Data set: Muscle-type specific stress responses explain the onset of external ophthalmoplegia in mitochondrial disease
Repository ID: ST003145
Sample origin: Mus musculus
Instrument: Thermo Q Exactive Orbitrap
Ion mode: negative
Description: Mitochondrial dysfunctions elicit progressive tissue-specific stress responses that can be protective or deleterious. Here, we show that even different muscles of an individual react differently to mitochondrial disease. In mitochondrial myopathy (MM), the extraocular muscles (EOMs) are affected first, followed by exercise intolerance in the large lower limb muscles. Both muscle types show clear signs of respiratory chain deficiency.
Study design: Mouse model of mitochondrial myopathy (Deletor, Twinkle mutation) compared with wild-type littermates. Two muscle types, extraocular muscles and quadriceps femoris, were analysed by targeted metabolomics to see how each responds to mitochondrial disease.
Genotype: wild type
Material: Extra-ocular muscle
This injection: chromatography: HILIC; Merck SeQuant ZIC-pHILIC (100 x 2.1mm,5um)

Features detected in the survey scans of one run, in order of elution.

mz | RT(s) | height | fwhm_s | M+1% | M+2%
250.976 | 634 | 3.4e5 | 18 | - | -
211.001 | 634 | 2.9e5 | 12 | - | -
257.055 | 634 | 2.4e5 | 8 | - | -
187.098 | 634 | 2.3e5 | 33 | - | -
407.989 | 634 | 2.0e5 | 26 | - | -
203.104 | 634 | 1.5e5 | 8 | - | -
130.889 | 634 | 1.3e5 | 13 | - | -
94.925 | 634 | 1.2e5 | 14 | - | -
61.988 | 635 | 2.0e6 | 6 | - | -
125.001 | 635 | 1.2e6 | 37 | - | -
301.983 | 635 | 5.9e5 | 20 | - | -
250.093 | 635 | 5.9e5 | 14 | - | -
303.980 | 635 | 5.4e5 | 18 | - | -
299.986 | 635 | 3.3e5 | 19 | - | -
144.970 | 635 | 2.8e5 | 23 | - | -
106.923 | 635 | 2.8e5 | 18 | - | -
216.046 | 635 | 1.6e5 | 13 | - | -
274.177 | 635 | 1.5e5 | 13 | - | -
128.892 | 635 | 1.5e5 | 16 | - | -
199.970 | 635 | 1.3e5 | 16 | - | -
144.870 | 635 | 1.2e5 | 20 | - | -
140.976 | 636 | 7.8e5 | 22 | - | -
142.973 | 636 | 6.5e5 | 23 | - | -
319.241 | 636 | 5.6e5 | 32 | - | -
286.070 | 636 | 5.5e5 | 13 | - | -
248.979 | 636 | 4.8e5 | 19 | - | -
288.067 | 636 | 2.4e5 | 12 | - | -
91.967 | 636 | 2.3e5 | 22 | - | -
462.989 | 636 | 1.9e5 | 21 | - | -
350.105 | 636 | 1.8e5 | 13 | - | -
134.895 | 636 | 1.5e5 | 13 | - | -
72.943 | 637 | 3.9e6 | 21 | - | -
89.970 | 637 | 1.1e6 | 29 | - | -
312.132 | 637 | 1.0e6 | 12 | 18 | -
291.210 | 637 | 6.4e5 | 28 | - | -
123.949 | 637 | 3.8e5 | 22 | - | -
246.982 | 637 | 3.1e5 | 18 | - | -
409.986 | 637 | 2.9e5 | 18 | - | -
108.920 | 637 | 2.6e5 | 23 | - | -
127.943 | 637 | 1.8e5 | 14 | - | -
252.973 | 637 | 1.6e5 | 14 | - | -
352.989 | 637 | 1.6e5 | 16 | - | -
269.212 | 637 | 1.0e5 | 12 | - | -
307.115 | 639 | 5.2e6 | 12 | 15 | 2
343.092 | 639 | 2.3e6 | 11 | 13 | 37
87.973 | 639 | 1.7e6 | 8 | - | -
195.976 | 639 | 7.7e5 | 22 | - | -
193.979 | 639 | 6.6e5 | 21 | - | -
348.108 | 639 | 5.7e5 | 12 | - | -
145.062 | 639 | 5.0e5 | 11 | - | -
116.036 | 639 | 3.3e5 | 28 | - | -
217.083 | 639 | 3.2e5 | 11 | - | -
305.977 | 639 | 2.7e5 | 19 | - | -
354.986 | 639 | 2.6e5 | 11 | - | -
189.077 | 639 | 1.9e5 | 15 | - | -
126.904 | 639 | 1.8e5 | 44 | - | -
103.999 | 639 | 1.7e5 | 13 | - | -
150.079 | 639 | 1.5e5 | 8 | - | -
111.009 | 639 | 9.1e4 | 16 | - | -
217.094 | 639 | 8.6e4 | 7 | - | -
107.054 | 639 | 8.2e4 | 9 | - | -
275.054 | 640 | 1.0e6 | 11 | 12 | 34
74.940 | 640 | 8.0e5 | 26 | - | -
154.028 | 640 | 6.3e5 | 8 | - | -
171.043 | 640 | 3.7e5 | 32 | - | -
156.025 | 640 | 2.7e5 | 7 | - | -
433.040 | 640 | 2.4e5 | 8 | - | -
193.065 | 640 | 2.3e5 | 7 | - | -
243.027 | 640 | 2.0e5 | 9 | - | -
176.056 | 640 | 1.8e5 | 16 | - | -
217.072 | 640 | 1.6e5 | 6 | - | -
92.928 | 640 | 1.5e5 | 56 | - | -
160.062 | 640 | 1.5e5 | 22 | - | -
157.051 | 640 | 1.4e5 | 12 | - | -
110.917 | 640 | 1.3e5 | 21 | - | -
161.009 | 640 | 1.3e5 | 13 | - | -
98.941 | 640 | 1.0e5 | 28 | - | -
117.020 | 641 | 2.2e6 | 26 | - | -
87.009 | 641 | 1.7e6 | 59 | - | -
72.009 | 641 | 5.9e5 | 8 | - | -
95.986 | 641 | 2.5e5 | 9 | - | -
161.057 | 641 | 2.5e5 | 9 | - | -
196.029 | 641 | 2.3e5 | 7 | - | -
112.986 | 641 | 2.3e5 | 14 | - | -
89.047 | 641 | 1.9e5 | 7 | - | -
171.066 | 641 | 1.8e5 | 9 | - | -
113.000 | 641 | 1.7e5 | 19 | - | -
129.039 | 641 | 1.3e5 | 7 | - | -
70.946 | 642 | 4.4e6 | 7 | - | -
204.034 | 642 | 5.5e5 | 9 | - | -
125.946 | 642 | 4.1e5 | 25 | - | -
126.998 | 642 | 4.0e5 | 28 | - | -
105.020 | 642 | 3.4e5 | 17 | - | -
244.023 | 642 | 2.0e5 | 10 | - | -
320.244 | 642 | 1.5e5 | 13 | - | -
130.023 | 642 | 1.1e5 | 18 | - | -
201.113 | 642 | 1.1e5 | 13 | - | -
61.988 | 643 | 2.1e6 | 21 | - | -
273.022 | 643 | 8.9e5 | 9 | - | -
82.954 | 643 | 5.8e5 | 12 | - | -
144.067 | 643 | 3.7e5 | 13 | - | -
126.031 | 643 | 2.4e5 | 25 | - | -
73.030 | 643 | 2.3e5 | 15 | - | -
102.020 | 643 | 2.2e5 | 19 | - | -
294.029 | 643 | 2.0e5 | 9 | - | -
173.040 | 643 | 2.0e5 | 29 | - | -
84.951 | 643 | 1.7e5 | 9 | - | -
242.080 | 644 | 2.8e6 | 9 | 8 | -
202.072 | 644 | 1.9e5 | 12 | - | -
221.053 | 644 | 1.6e5 | 6 | - | -
133.052 | 644 | 1.4e5 | 23 | - | -
215.043 | 646 | 2.7e5 | 10 | - | -
213.017 | 646 | 1.1e5 | 8 | - | -
256.095 | 647 | 4.8e5 | 7 | - | -
159.984 | 647 | 4.0e5 | 6 | - | -
197.022 | 647 | 3.7e5 | 7 | - | -
118.023 | 647 | 1.4e5 | 14 | - | -
318.096 | 648 | 3.2e6 | 8 | 10 | -
381.110 | 648 | 2.3e6 | 7 | - | -
171.006 | 648 | 1.8e6 | 8 | - | -
165.019 | 648 | 1.6e6 | 7 | - | -
145.014 | 648 | 1.3e6 | 19 | - | -
129.056 | 648 | 1.1e6 | 85 | - | -
226.996 | 648 | 1.0e6 | 6 | - | -
121.030 | 648 | 7.2e5 | 125 | - | -
119.035 | 648 | 6.5e5 | 37 | - | -
142.051 | 648 | 4.2e5 | 23 | - | -
228.993 | 648 | 3.4e5 | 7 | - | -
226.012 | 648 | 1.4e5 | 27 | - | -
175.025 | 649 | 3.3e6 | 6 | - | -
79.957 | 649 | 1.0e6 | 6 | - | -
88.004 | 649 | 7.6e5 | 24 | - | -
471.071 | 649 | 6.9e5 | 8 | - | -
89.003 | 649 | 2.7e5 | 54 | - | -
218.067 | 649 | 2.4e5 | 7 | - | -
506.125 | 650 | 6.5e5 | 6 | - | -
132.868 | 650 | 2.9e5 | 10 | - | -
168.836 | 650 | 1.8e5 | 8 | - | -
61.006 | 651 | 4.8e6 | 5 | - | -
60.988 | 651 | 1.2e6 | 5 | - | -
284.268 | 651 | 9.4e5 | 52 | - | -
418.027 | 653 | 1.8e6 | 9 | - | -
75.009 | 653 | 7.2e5 | 98 | - | -
670.054 | 653 | 5.1e5 | 8 | - | -
249.127 | 653 | 3.9e5 | 10 | - | -
124.044 | 654 | 2.9e6 | 6 | - | -
123.969 | 654 | 1.0e6 | 10 | - | -
256.236 | 654 | 1.0e6 | 86 | - | -
793.073 | 654 | 8.2e5 | 5 | - | -
683.665 | 654 | 3.4e5 | 13 | - | -
79.957 | 655 | 4.6e6 | 9 | - | -
374.037 | 655 | 4.4e6 | 9 | - | -
624.068 | 655 | 4.3e6 | 8 | 19 | 23
543.040 | 655 | 4.2e6 | 8 | 12 | 21
668.057 | 655 | 2.5e6 | 7 | - | -
749.085 | 655 | 2.1e6 | 7 | 27 | 24
293.012 | 655 | 1.6e6 | 8 | - | -
250.020 | 655 | 9.9e5 | 6 | - | -
376.033 | 655 | 6.9e5 | 6 | - | -
55.452 | 655 | 5.0e5 | 7 | - | -
297.243 | 655 | 3.5e5 | 9 | - | -
55.451 | 655 | 3.3e5 | 6 | - | -
81.953 | 655 | 2.8e5 | 17 | - | -
103.015 | 655 | 2.5e5 | 13 | - | -
91.649 | 655 | 2.1e5 | 25 | - | -
253.013 | 655 | 2.0e5 | 7 | - | -
83.495 | 656 | 3.0e6 | 10 | - | -
125.004 | 656 | 2.3e6 | 12 | - | -
125.963 | 656 | 2.2e6 | 10 | - | -
755.140 | 656 | 2.0e6 | 8 | 22 | 28
93.973 | 656 | 1.8e6 | 10 | - | -
60.990 | 656 | 1.4e6 | 8 | - | -
150.990 | 656 | 8.3e5 | 7 | - | -
123.000 | 656 | 7.4e5 | 7 | - | -
227.202 | 656 | 5.1e5 | 42 | - | -
114.056 | 656 | 4.1e5 | 35 | - | -
91.029 | 656 | 2.6e5 | 65 | - | -
630.123 | 657 | 5.2e6 | 8 | 17 | 20
60.980 | 657 | 3.8e6 | 8 | - | -
151.982 | 657 | 7.8e5 | 9 | - | -
304.071 | 658 | 2.9e6 | 20 | - | -
263.009 | 658 | 4.7e5 | 15 | - | -
269.248 | 658 | 3.4e5 | 17 | - | -
431.091 | 659 | 4.9e6 | 12 | 13 | 13
283.264 | 659 | 4.0e6 | 170 | - | -
636.177 | 659 | 3.8e6 | 8 | 18 | 18
380.092 | 659 | 1.8e6 | 10 | - | -
60.988 | 659 | 1.4e6 | 22 | - | -
761.195 | 659 | 1.3e6 | 6 | - | -
145.051 | 659 | 1.1e6 | 12 | - | -
767.248 | 659 | 8.4e5 | 8 | - | -
131.001 | 659 | 7.5e5 | 10 | - | -
123.992 | 659 | 5.5e5 | 12 | - | -
556.107 | 659 | 4.2e5 | 7 | - | -
188.056 | 661 | 4.2e6 | 9 | - | -
152.535 | 661 | 1.4e6 | 9 | - | -
642.232 | 661 | 1.2e6 | 8 | - | -
166.039 | 661 | 5.7e5 | 12 | - | -
88.062 | 661 | 4.6e5 | 13 | - | -
113.025 | 661 | 4.5e5 | 21 | - | -
143.035 | 661 | 4.0e5 | 32 | - | -
56.797 | 661 | 2.8e5 | 5 | - | -
161.046 | 662 | 3.5e6 | 10 | - | -
89.044 | 662 | 2.2e6 | 13 | - | -
131.059 | 662 | 6.5e5 | 9 | - | -
255.077 | 663 | 4.7e6 | 8 | 7 | -
517.215 | 663 | 1.3e6 | 9 | - | -
179.056 | 663 | 1.1e6 | 22 | - | -
648.287 | 663 | 7.6e5 | 6 | - | -
90.045 | 663 | 5.0e5 | 9 | - | -
773.304 | 663 | 4.9e5 | 7 | - | -
88.018 | 663 | 3.6e5 | 10 | - | -
261.131 | 664 | 4.7e6 | 8 | 7 | -
310.126 | 664 | 3.9e6 | 10 | - | -
392.201 | 664 | 2.2e6 | 8 | - | -
270.076 | 664 | 9.1e5 | 13 | - | -
164.012 | 664 | 6.0e5 | 14 | - | -
779.358 | 664 | 3.8e5 | 6 | - | -
325.125 | 665 | 1.2e6 | 7 | - | -
407.201 | 665 | 1.1e6 | 8 | - | -
324.094 | 665 | 1.0e6 | 13 | - | -
60.987 | 665 | 8.7e5 | 6 | - | -
449.108 | 665 | 4.7e5 | 10 | - | -
89.047 | 665 | 3.0e5 | 46 | - | -
329.030 | 665 | 3.0e5 | 7 | - | -
568.215 | 665 | 2.4e5 | 8 | - | -
146.065 | 666 | 3.5e6 | 10 | 11 | -
150.079 | 666 | 2.5e6 | 10 | - | -
276.131 | 666 | 1.4e6 | 9 | - | -
71.014 | 666 | 8.5e5 | 19 | - | -
228.081 | 666 | 4.0e5 | 6 | - | -
89.038 | 666 | 2.6e5 | 10 | - | -
204.051 | 666 | 2.2e5 | 5 | - | -
110.986 | 668 | 2.1e6 | 5 | - | -
127.051 | 668 | 2.0e6 | 8 | - | -
411.075 | 668 | 9.3e5 | 10 | - | -
108.013 | 668 | 7.6e5 | 8 | - | -
125.018 | 668 | 3.6e5 | 15 | - | -
88.063 | 668 | 3.2e5 | 7 | - | -
72.993 | 668 | 2.1e5 | 14 | - | -
146.059 | 669 | 6.4e5 | 13 | - | -
116.072 | 669 | 3.9e5 | 36 | - | -
257.054 | 669 | 3.0e5 | 7 | - | -
131.046 | 670 | 3.1e6 | 12 | - | -
166.018 | 670 | 8.6e5 | 10 | - | -
243.039 | 670 | 5.7e5 | 8 | - | -
125.036 | 670 | 2.2e5 | 9 | - | -
112.052 | 671 | 2.0e6 | 124 | - | -
78.959 | 671 | 1.2e6 | 12 | - | -
271.060 | 671 | 8.4e5 | 10 | - | -
101.025 | 671 | 8.1e5 | 71 | - | -
146.093 | 671 | 3.4e5 | 10 | - | -
346.056 | 671 | 2.5e5 | 10 | - | -
86.025 | 672 | 3.6e5 | 27 | - | -
128.035 | 673 | 4.0e6 | 13 | - | -
151.063 | 673 | 1.7e6 | 10 | - | -
147.043 | 673 | 3.8e5 | 8 | - | -
237.125 | 673 | 2.7e5 | 8 | - | -
174.032 | 675 | 7.0e5 | 5 | - | -
329.112 | 675 | 4.2e5 | 6 | - | -
313.128 | 675 | 3.4e5 | 10 | - | -
129.092 | 675 | 2.3e5 | 10 | - | -
244.059 | 677 | 2.2e6 | 10 | - | -
129.039 | 677 | 2.5e5 | 14 | - | -
130.051 | 678 | 2.9e6 | 14 | 12 | -
114.020 | 678 | 6.9e5 | 14 | - | -
175.038 | 678 | 5.6e5 | 13 | - | -
156.030 | 678 | 5.5e5 | 8 | - | -
307.073 | 678 | 4.5e5 | 12 | - | -
272.054 | 678 | 3.6e5 | 7 | - | -
299.055 | 679 | 8.5e5 | 12 | - | -
182.059 | 679 | 6.7e5 | 9 | - | -
382.100 | 679 | 4.3e5 | 10 | - | -
350.114 | 679 | 3.6e5 | 9 | - | -
349.089 | 679 | 3.4e5 | 10 | - | -
174.033 | 680 | 9.6e5 | 9 | - | -
174.101 | 680 | 5.5e5 | 12 | - | -
58.029 | 680 | 3.9e5 | 10 | - | -
60.021 | 680 | 2.5e5 | 17 | - | -
103.040 | 680 | 2.4e5 | 9 | - | -
101.061 | 681 | 5.5e5 | 52 | - | -
297.244 | 681 | 3.1e5 | 24 | - | -
158.082 | 681 | 1.9e5 | 27 | - | -
135.066 | 683 | 1.3e6 | 246 | - | -
166.054 | 683 | 4.2e5 | 23 | - | -
213.078 | 683 | 2.4e5 | 22 | - | -
160.061 | 684 | 8.8e5 | 10 | - | -
115.077 | 684 | 4.5e5 | 109 | - | -
126.031 | 684 | 2.6e5 | 21 | - | -
174.103 | 684 | 2.6e5 | 6 | - | -
135.031 | 684 | 2.3e5 | 20 | - | -
131.035 | 685 | 2.7e6 | 13 | - | -
143.108 | 685 | 6.2e5 | 23 | - | -
269.248 | 685 | 3.4e5 | 44 | - | -
73.030 | 686 | 9.1e5 | 12 | - | -
130.087 | 686 | 9.0e5 | 105 | - | -
60.010 | 686 | 6.2e5 | 5 | - | -
116.072 | 686 | 5.4e5 | 75 | - | -
313.115 | 686 | 4.1e5 | 9 | - | -
59.985 | 686 | 3.1e5 | 36 | - | -
308.099 | 687 | 3.6e6 | 10 | 11 | -
558.065 | 688 | 4.5e6 | 12 | 19 | -
87.045 | 688 | 2.7e5 | 29 | - | -
191.020 | 690 | 4.5e6 | 24 | 8 | -
291.012 | 690 | 7.8e5 | 14 | - | -
390.081 | 690 | 6.7e5 | 7 | - | -
115.004 | 690 | 5.2e5 | 23 | - | -
352.997 | 690 | 3.4e5 | 7 | - | -
209.030 | 691 | 2.1e6 | 21 | - | -
78.959 | 691 | 1.9e6 | 6 | - | -
102.056 | 691 | 1.2e6 | 15 | - | -
273.038 | 691 | 9.4e5 | 10 | - | -
214.012 | 691 | 7.0e5 | 8 | - | -
107.054 | 691 | 4.6e5 | 7 | - | -
165.040 | 691 | 3.4e5 | 16 | - | -
72.009 | 691 | 2.6e5 | 9 | - | -
304.044 | 691 | 1.6e5 | 6 | - | -
104.036 | 692 | 2.4e6 | 12 | - | -
94.981 | 692 | 1.3e6 | 64 | - | -
487.100 | 692 | 1.0e6 | 12 | 19 | -
278.529 | 692 | 7.1e5 | 15 | - | -
158.952 | 692 | 5.7e5 | 13 | - | -
136.044 | 692 | 3.4e5 | 9 | - | -
348.001 | 693 | 3.2e6 | 12 | 10 | -
173.497 | 693 | 1.4e6 | 12 | - | -
252.988 | 693 | 1.1e6 | 8 | - | -
121.041 | 693 | 4.7e5 | 50 | - | -
286.895 | 693 | 3.7e5 | 9 | - | -
569.083 | 693 | 3.3e5 | 6 | - | -
78.959 | 694 | 2.1e6 | 7 | - | -
310.994 | 694 | 1.5e6 | 9 | - | -
244.938 | 694 | 1.4e6 | 8 | - | -
82.979 | 694 | 3.6e5 | 14 | - | -
274.104 | 694 | 2.7e5 | 5 | - | -
362.050 | 694 | 2.2e5 | 6 | - | -
59.025 | 694 | 2.0e5 | 14 | - | -
222.923 | 695 | 8.9e5 | 10 | - | -
273.001 | 695 | 8.9e5 | 15 | - | -
80.956 | 695 | 4.2e5 | 10 | - | -
429.983 | 695 | 4.0e5 | 7 | - | -
91.029 | 695 | 2.5e5 | 15 | - | -
136.932 | 695 | 2.4e5 | 6 | - | -
60.980 | 697 | 4.8e6 | 15 | - | -
423.091 | 697 | 8.0e5 | 15 | - | -
606.075 | 698 | 4.0e6 | 13 | 22 | -
74.025 | 698 | 3.2e6 | 13 | - | -
302.534 | 698 | 1.5e6 | 7 | - | -
347.003 | 698 | 1.4e6 | 8 | - | -
405.010 | 698 | 8.6e5 | 9 | - | -
300.049 | 698 | 7.1e5 | 13 | - | -
211.001 | 698 | 4.9e5 | 16 | - | -
505.072 | 698 | 3.4e5 | 6 | - | -
61.006 | 699 | 4.9e6 | 6 | - | -
348.998 | 699 | 3.3e5 | 9 | - | -
323.029 | 700 | 4.5e6 | 12 | 12 | -
129.092 | 700 | 2.4e5 | 22 | - | -
216.099 | 700 | 2.3e5 | 6 | - | -
210.029 | 701 | 1.3e6 | 10 | - | -
131.083 | 701 | 1.2e6 | 12 | - | -
175.025 | 701 | 8.0e5 | 14 | - | -
303.035 | 701 | 3.7e5 | 6 | - | -
173.009 | 701 | 2.9e5 | 16 | - | -
103.040 | 701 | 2.6e5 | 19 | - | -
332.955 | 701 | 2.5e5 | 5 | - | -
174.088 | 702 | 3.2e6 | 10 | 12 | -
313.044 | 702 | 5.6e5 | 9 | - | -
129.019 | 704 | 2.9e6 | 15 | - | -
250.973 | 704 | 1.5e6 | 12 | - | -
258.038 | 704 | 4.1e5 | 12 | - | -
99.009 | 704 | 3.0e5 | 12 | - | -
113.025 | 704 | 2.8e5 | 16 | - | -
493.026 | 704 | 2.4e5 | 6 | - | -
60.997 | 705 | 1.4e6 | 20 | - | -
73.030 | 705 | 1.3e6 | 9 | - | -
144.067 | 705 | 2.5e5 | 43 | - | -
338.989 | 706 | 2.5e6 | 9 | 9 | -
115.040 | 706 | 4.7e5 | 54 | - | -
147.027 | 706 | 3.2e5 | 14 | - | -
281.088 | 706 | 2.6e5 | 16 | - | -
263.077 | 706 | 2.3e5 | 18 | - | -
60.988 | 707 | 1.4e6 | 9 | - | -
148.033 | 707 | 1.1e6 | 13 | - | -
361.018 | 707 | 8.3e5 | 15 | - | -
511.107 | 707 | 6.7e5 | 11 | - | -
379.028 | 707 | 6.7e5 | 16 | - | -
317.028 | 707 | 5.8e5 | 9 | - | -
179.056 | 708 | 8.2e5 | 20 | - | -
221.067 | 708 | 5.4e5 | 22 | - | -
124.007 | 709 | 5.2e6 | 5 | - | -
239.115 | 709 | 6.1e5 | 12 | - | -
161.046 | 711 | 2.2e6 | 21 | - | -
60.998 | 711 | 1.9e6 | 15 | - | -
426.022 | 711 | 5.9e5 | 12 | - | -
166.029 | 711 | 5.7e5 | 13 | - | -
160.025 | 711 | 3.8e5 | 8 | - | -
114.056 | 711 | 2.2e5 | 15 | - | -
118.051 | 712 | 2.5e5 | 23 | - | -
517.037 | 713 | 7.1e5 | 11 | - | -
429.022 | 713 | 6.9e5 | 12 | - | -
343.114 | 713 | 3.5e5 | 13 | - | -
